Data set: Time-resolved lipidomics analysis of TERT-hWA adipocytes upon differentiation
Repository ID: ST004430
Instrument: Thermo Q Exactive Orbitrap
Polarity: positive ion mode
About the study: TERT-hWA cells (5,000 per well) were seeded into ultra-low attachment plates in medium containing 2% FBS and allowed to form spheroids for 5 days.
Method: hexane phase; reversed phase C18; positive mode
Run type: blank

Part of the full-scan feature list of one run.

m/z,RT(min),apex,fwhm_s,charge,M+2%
286.958,1.81,2.1e4,72,-,-
402.752,1.81,1.3e4,13,-,-
265.144,1.85,1.4e5,11,-,-
864.626,1.85,1.2e5,13,1,-
352.249,1.85,1.1e5,11,-,-
342.168,1.85,1.1e5,11,-,-
310.202,1.85,1.0e5,11,-,-
702.501,1.85,6.9e4,16,-,-
380.280,1.85,5.4e4,16,-,-
746.527,1.85,5.2e4,13,-,-
339.253,1.85,4.7e4,13,-,-
354.264,1.85,4.0e4,19,-,-
311.221,1.85,2.8e4,45,-,-
257.211,1.85,2.7e4,19,-,-
286.949,1.85,2.5e4,91,-,-
292.150,1.85,2.5e4,158,-,-
408.781,1.85,2.2e4,168,-,-
422.770,1.85,2.1e4,91,-,-
283.840,1.85,1.9e4,38,-,-
276.233,1.85,1.7e4,43,-,-
254.160,1.85,1.5e4,19,-,-
256.087,1.85,1.4e4,32,-,-
318.243,1.89,1.4e5,13,-,-
255.232,1.89,9.9e4,24,-,-
658.475,1.89,8.8e4,16,1,-
281.173,1.89,8.7e4,11,-,-
276.217,1.89,6.9e4,13,-,-
316.939,1.89,3.2e4,268,-,-
321.242,1.89,3.1e4,24,-,-
270.862,1.89,2.1e4,70,-,-
374.327,1.89,2.1e4,53,-,-
344.793,1.89,2.0e4,43,-,-
434.853,1.89,1.9e4,51,-,-
335.279,1.89,1.6e4,27,-,-
416.865,1.89,1.6e4,19,-,-
386.291,1.94,1.4e5,16,1,-
614.448,1.94,1.2e5,16,1,-
397.304,1.94,7.6e4,13,-,-
488.359,1.94,3.2e4,19,-,-
396.333,1.94,2.6e4,13,-,-
570.422,1.99,1.8e5,16,1,-
277.216,1.99,5.7e4,19,-,-
352.306,1.99,5.1e4,35,-,-
275.237,1.99,4.7e4,13,-,-
338.306,1.99,4.2e4,13,-,-
372.311,1.99,3.4e4,40,-,-
309.283,1.99,2.7e4,40,-,-
454.328,1.99,1.6e4,27,-,-
444.332,2.03,4.1e4,24,-,-
766.531,2.03,4.1e4,13,-,-
267.232,2.03,2.0e4,115,-,-
394.259,2.03,1.9e4,14,-,-
476.307,2.03,1.5e4,19,-,-
310.274,2.03,1.4e4,11,-,-
322.295,2.07,1.1e5,22,1,-
722.506,2.07,8.9e4,13,1,-
284.838,2.07,3.2e4,144,-,-
290.135,2.07,2.5e4,198,-,-
340.212,2.07,2.0e4,51,-,-
284.222,2.12,5.8e4,13,-,-
400.306,2.12,3.9e4,22,-,-
371.316,2.12,1.6e4,22,-,-
434.170,2.16,1.7e5,24,1,15
678.479,2.16,1.6e5,13,1,-
264.254,2.16,9.1e4,35,-,-
389.112,2.16,9.1e4,24,-,-
374.290,2.16,8.2e4,13,-,-
466.375,2.16,6.0e4,21,-,-
253.216,2.16,3.6e4,43,-,-
293.175,2.16,3.4e4,19,-,-
406.139,2.16,3.4e4,24,-,-
411.094,2.16,3.1e4,27,-,-
472.827,2.16,1.9e4,35,-,-
368.280,2.21,1.9e5,11,-,-
422.348,2.21,1.4e5,16,1,-
374.269,2.21,1.3e5,8,-,-
340.248,2.21,1.3e5,11,-,-
329.211,2.21,9.9e4,8,-,-
261.243,2.21,8.6e4,19,-,-
278.269,2.21,4.7e4,24,-,-
267.160,2.21,4.0e4,35,-,-
318.166,2.21,3.3e4,235,-,-
283.190,2.21,3.3e4,56,-,-
283.149,2.21,2.9e4,24,-,-
297.083,2.21,2.6e4,19,-,-
291.232,2.21,2.5e4,16,-,-
516.354,2.21,2.4e4,16,-,-
560.380,2.21,2.3e4,11,-,-
283.226,2.21,2.1e4,107,-,-
278.894,2.25,9.0e4,187,-,-
376.285,2.25,4.1e4,21,-,-
542.427,2.25,2.9e4,19,-,-
286.834,2.25,2.4e4,62,-,-
352.321,2.25,2.0e4,13,-,-
298.274,2.25,2.0e4,16,-,-
254.196,2.25,1.7e4,118,-,-
272.149,2.25,1.7e4,48,-,-
378.322,2.30,1.7e5,19,1,-
314.305,2.30,6.8e4,27,-,-
350.290,2.30,6.8e4,21,-,-
672.490,2.30,5.3e4,11,-,-
279.195,2.30,3.4e4,21,-,-
352.825,2.30,3.1e4,174,-,-
355.246,2.30,2.6e4,11,-,-
338.849,2.30,2.0e4,113,-,-
404.820,2.30,1.9e4,99,-,-
281.843,2.30,1.8e4,48,-,-
360.208,2.30,1.7e4,29,-,-
358.781,2.30,1.6e4,67,-,-
394.810,2.30,1.6e4,24,-,-
480.354,2.34,7.8e4,268,-,-
334.295,2.34,5.3e4,32,-,-
485.357,2.34,3.3e4,13,-,-
498.401,2.34,2.9e4,21,-,-
300.822,2.34,2.3e4,147,-,-
288.253,2.34,2.1e4,54,-,-
368.810,2.34,2.1e4,59,-,-
565.354,2.34,1.8e4,24,-,-
530.406,2.39,1.2e5,13,1,-
628.464,2.39,8.0e4,11,-,-
284.870,2.39,7.8e4,241,-,-
429.319,2.39,7.8e4,16,-,-
323.222,2.39,6.9e4,16,-,-
407.337,2.39,5.8e4,13,-,-
362.866,2.39,3.8e4,184,-,-
369.264,2.39,3.5e4,11,-,-
336.852,2.39,3.4e4,158,-,-
507.330,2.39,3.1e4,11,-,-
280.890,2.39,3.0e4,195,-,-
454.374,2.39,2.4e4,19,-,-
370.332,2.39,2.0e4,99,-,-
323.056,2.39,1.9e4,147,-,-
324.275,2.39,1.9e4,46,-,-
350.254,2.39,1.6e4,72,-,-
584.437,2.43,1.2e5,13,1,-
378.285,2.43,1.1e5,16,-,-
306.852,2.43,6.4e4,314,-,-
307.191,2.43,5.3e4,27,-,-
406.317,2.43,3.5e4,11,-,-
410.348,2.43,2.3e4,16,-,-
629.370,2.43,2.1e4,121,-,-
259.123,2.43,2.1e4,73,-,-
543.341,2.43,2.1e4,91,-,-
362.217,2.43,1.6e4,32,-,-
305.269,2.47,9.2e4,16,-,-
294.866,2.47,7.1e4,247,-,-
362.853,2.47,5.1e4,266,-,-
463.303,2.47,4.7e4,13,-,-
385.293,2.47,4.3e4,13,-,-
441.321,2.47,3.9e4,11,-,-
293.248,2.47,3.1e4,64,-,-
296.863,2.47,2.5e4,171,-,-
521.328,2.47,1.9e4,59,-,-
350.306,2.47,1.9e4,22,-,-
400.912,2.47,1.6e4,40,-,-
540.411,2.52,1.7e5,11,1,-
397.295,2.52,1.5e5,13,1,-
287.222,2.52,1.4e5,30,1,-
309.204,2.52,7.2e4,16,-,-
419.277,2.52,6.7e4,13,-,-
305.211,2.52,6.1e4,11,-,-
776.573,2.52,5.5e4,13,-,-
341.266,2.52,5.4e4,13,-,-
291.232,2.52,4.0e4,11,-,-
348.275,2.52,2.7e4,16,-,-
320.243,2.52,2.1e4,19,-,-
422.809,2.52,1.9e4,102,-,-
366.322,2.52,1.9e4,16,-,-
256.300,2.52,1.9e4,16,-,-
394.259,2.52,1.8e4,35,-,-
410.783,2.52,1.7e4,19,-,-
317.115,2.52,1.6e4,35,-,-
491.309,2.52,1.6e4,24,-,-
308.222,2.56,1.3e5,11,-,-
311.221,2.56,5.4e4,16,-,-
265.180,2.56,5.2e4,16,-,-
306.264,2.56,5.0e4,14,-,-
353.268,2.56,4.3e4,16,-,-
368.316,2.56,4.3e4,30,-,-
287.154,2.56,3.5e4,176,-,-
404.839,2.56,2.9e4,174,-,-
488.798,2.56,2.0e4,72,-,-
258.243,2.56,1.5e4,27,-,-
732.548,2.61,8.0e4,16,-,-
375.251,2.61,7.9e4,14,-,-
302.269,2.61,2.7e4,75,-,-
746.563,2.61,2.6e4,67,-,-
560.416,2.61,2.6e4,14,-,-
335.279,2.61,2.3e4,22,-,-
360.230,2.65,1.8e5,11,-,-
326.269,2.65,1.8e5,16,1,-
331.224,2.65,1.3e5,16,-,-
688.521,2.65,1.1e5,14,1,-
285.243,2.65,3.9e4,48,-,-
294.878,2.65,2.7e4,144,-,-
390.799,2.65,1.9e4,38,-,-
457.278,2.65,1.7e4,54,-,-
703.540,2.65,1.7e4,16,-,-
644.495,2.70,1.6e5,16,1,-
328.321,2.70,9.2e4,126,1,-
342.300,2.70,5.4e4,292,-,-
516.390,2.70,4.5e4,19,-,-
486.343,2.70,3.6e4,11,-,-
526.396,2.70,3.0e4,14,-,-
286.834,2.70,2.1e4,62,-,-
256.821,2.70,1.8e4,35,-,-
364.850,2.70,1.7e4,54,-,-
322.811,2.70,1.5e4,38,-,-
299.222,2.74,5.8e4,8,-,-
305.246,2.74,4.7e4,16,-,-
482.370,2.74,3.7e4,13,-,-
472.364,2.79,5.4e4,19,-,-
346.880,2.79,4.8e4,279,-,-
442.317,2.79,4.2e4,13,-,-
659.514,2.79,2.5e4,144,-,-
456.368,2.79,1.9e4,11,-,-
402.322,2.79,1.9e4,16,-,-
309.284,2.79,1.6e4,19,-,-
436.364,2.83,5.2e4,13,-,-
470.350,2.83,1.8e4,13,-,-
350.218,2.83,1.6e4,16,-,-
428.338,2.88,5.6e4,21,-,-
321.242,2.88,5.6e4,11,-,-
384.311,2.88,5.1e4,19,-,-
615.487,2.88,3.9e4,171,-,-
378.301,2.88,3.5e4,16,-,-
380.199,2.88,2.4e4,67,-,-
315.232,2.88,2.3e4,11,-,-
378.930,2.88,2.2e4,174,-,-
372.311,2.88,2.2e4,19,-,-
402.358,2.92,1.2e5,19,1,-
414.301,2.92,1.1e5,8,-,-
648.468,2.92,8.8e4,8,-,-
412.342,2.92,6.2e4,13,-,-
398.290,2.92,5.2e4,13,-,-
394.317,2.92,4.8e4,16,-,-
426.322,2.92,2.4e4,11,-,-
378.839,2.92,1.7e4,78,-,-
293.211,2.92,1.6e4,16,-,-
510.401,2.97,6.2e4,11,-,-
368.265,2.97,1.7e4,46,-,-
604.443,3.01,1.5e5,13,-,-
392.337,3.01,8.2e4,16,-,-
386.291,3.01,7.5e4,13,-,-
544.385,3.01,4.9e4,13,-,-
310.851,3.01,2.3e4,144,-,-
350.291,3.01,2.0e4,11,-,-
332.243,3.01,1.9e4,62,-,-
550.844,3.01,1.7e4,16,-,-
407.270,3.06,1.8e5,11,-,-
323.222,3.06,8.6e4,13,-,-
366.264,3.06,4.0e4,19,-,-
344.316,3.06,3.5e4,201,-,-
321.206,3.06,3.2e4,11,-,-
400.168,3.06,2.2e4,22,-,-
306.243,3.10,1.0e5,16,1,-
466.375,3.10,7.0e4,19,-,-
500.359,3.10,6.1e4,11,-,-
485.113,3.10,3.0e4,16,-,-
445.121,3.10,2.3e4,13,-,-
360.209,3.10,1.9e4,38,-,-
326.306,3.10,1.9e4,80,-,-
480.158,3.15,1.8e5,22,1,22
463.131,3.15,1.4e5,22,1,21
307.304,3.15,5.6e4,53,-,-
297.279,3.15,4.2e4,66,-,-
481.357,3.15,2.0e4,134,-,-
267.159,3.15,1.9e4,48,-,-
378.337,3.15,1.8e4,29,-,-
371.316,3.15,1.5e4,32,-,-
363.311,3.19,1.4e5,14,-,-
329.245,3.19,1.3e5,21,-,-
320.280,3.19,1.1e5,16,-,-
298.347,3.19,1.0e5,188,1,-
289.253,3.19,9.5e4,11,-,-
348.311,3.19,9.2e4,16,-,-
336.290,3.19,8.3e4,19,-,-
530.369,3.19,6.9e4,11,-,-
356.389,3.19,5.0e4,484,-,-
303.253,3.19,4.9e4,11,-,-
313.214,3.19,4.7e4,22,-,-
273.221,3.19,4.6e4,43,-,-
702.537,3.19,3.7e4,236,-,-
255.211,3.19,2.7e4,11,-,-
297.083,3.19,2.5e4,13,-,-
288.922,3.24,1.4e5,360,-,-
342.337,3.24,4.7e4,56,-,-
432.369,3.24,4.2e4,21,-,-
320.207,3.24,1.9e4,51,-,-
253.180,3.28,8.9e4,29,-,-
422.348,3.28,8.3e4,13,-,-
456.333,3.28,7.9e4,13,-,-
313.237,3.28,3.6e4,13,-,-
341.267,3.28,3.3e4,11,-,-
303.232,3.28,2.8e4,206,-,-
298.238,3.28,2.4e4,35,-,-
444.334,3.28,2.1e4,11,-,-
432.838,3.28,1.7e4,43,-,-
324.202,3.28,1.7e4,16,-,-
427.246,3.28,1.5e4,32,-,-
450.322,3.33,6.6e4,147,1,-
352.321,3.33,6.2e4,21,-,-
397.379,3.33,4.7e4,16,-,-
307.263,3.33,2.8e4,21,-,-
420.812,3.33,2.7e4,211,-,-
386.327,3.33,1.7e4,40,-,-
703.540,3.33,1.7e4,21,-,-
311.256,3.37,9.9e4,56,-,-
356.316,3.37,4.8e4,29,-,-
285.335,3.37,3.1e4,169,-,-
254.197,3.37,1.9e4,32,-,-
297.241,3.42,1.5e5,19,-,-
412.306,3.42,8.6e4,13,-,-
390.301,3.42,5.3e4,21,-,-
448.364,3.46,8.9e4,10,-,-
378.322,3.46,7.8e4,16,-,-
658.511,3.46,7.0e4,131,-,-
500.395,3.46,6.7e4,10,-,-
466.411,3.46,3.7e4,164,-,-
291.195,3.46,2.8e4,10,-,-
371.102,3.46,2.7e4,35,-,-
254.248,3.46,2.2e4,18,-,-
398.363,3.46,1.8e4,16,-,-
394.259,3.46,1.6e4,24,-,-
293.173,3.46,1.5e4,32,-,-
429.264,3.50,1.4e5,10,1,-
446.348,3.50,8.0e4,10,-,-
452.338,3.50,7.9e4,128,-,-
418.317,3.50,5.6e4,13,-,-
388.254,3.50,2.9e4,34,-,-
372.311,3.50,2.2e4,18,-,-
306.264,3.50,2.0e4,21,-,-
294.170,3.50,1.9e4,43,-,-
354.822,3.50,1.7e4,37,-,-
604.791,3.50,1.7e4,21,-,-
256.821,3.50,1.7e4,13,-,-
346.296,3.55,3.9e4,19,-,-
436.364,3.55,2.1e4,37,-,-
454.329,3.55,1.8e4,51,-,-
378.358,3.59,1.4e5,152,1,-
333.300,3.59,1.2e5,24,-,-
456.230,3.59,8.7e4,134,1,-
356.353,3.59,6.9e4,118,-,-
261.222,3.59,2.9e4,174,-,-
366.264,3.59,2.7e4,34,-,-
295.263,3.59,2.0e4,48,-,-
416.865,3.59,1.6e4,18,-,-
380.280,3.63,1.5e5,11,-,-
335.222,3.63,1.0e5,16,-,-
456.369,3.63,9.6e4,11,-,-
375.196,3.63,9.0e4,11,-,-
368.280,3.63,4.9e4,13,-,-
422.290,3.63,4.4e4,308,-,-
357.204,3.63,4.2e4,11,-,-
396.311,3.63,3.4e4,32,-,-
362.327,3.63,2.9e4,50,-,-
402.301,3.63,2.6e4,11,-,-
383.222,3.63,2.2e4,19,-,-
460.784,3.63,2.0e4,16,-,-
349.351,3.63,1.6e4,16,-,-
329.325,3.63,1.5e4,29,-,-
356.948,3.68,1.7e4,13,-,-
395.357,3.72,1.0e5,104,-,-
422.385,3.72,7.9e4,145,-,-
388.322,3.72,5.5e4,11,-,-
682.364,3.72,5.1e4,126,-,-
311.295,3.72,3.8e4,161,-,-
458.348,3.77,4.0e4,11,-,-
654.333,3.77,3.9e4,112,-,-
453.341,3.77,2.3e4,112,-,-
398.363,3.77,1.8e4,13,-,-
460.306,3.81,2.5e4,16,-,-
415.248,3.81,2.2e4,19,-,-
288.254,3.81,1.8e4,69,-,-
672.527,3.86,7.4e4,13,1,-
418.810,3.86,2.1e4,75,-,-
291.872,3.86,1.7e4,53,-,-
412.342,3.90,1.1e5,13,-,-
327.272,3.90,2.4e4,46,-,-
375.845,3.90,2.1e4,32,-,-
336.238,3.90,1.8e4,27,-,-
270.279,3.94,1.3e5,27,-,-
320.280,3.94,4.8e4,16,-,-
683.367,3.94,2.4e4,61,-,-
474.379,3.94,2.0e4,11,-,-
560.872,3.94,1.8e4,30,-,-
446.888,3.94,1.8e4,27,-,-
468.348,3.99,1.5e5,16,-,-
440.316,3.99,1.2e5,19,-,-
628.500,3.99,1.1e5,19,1,-
430.841,3.99,5.3e4,258,-,-
329.361,3.99,2.3e4,83,-,-
584.474,4.03,1.9e5,19,1,-
357.243,4.03,1.6e5,11,-,-
454.332,4.03,8.6e4,19,-,-
372.882,4.03,6.4e4,322,-,-
369.385,4.03,4.8e4,16,-,-
498.828,4.03,3.8e4,215,-,-
323.190,4.03,3.0e4,185,-,-
301.293,4.03,2.3e4,30,-,-
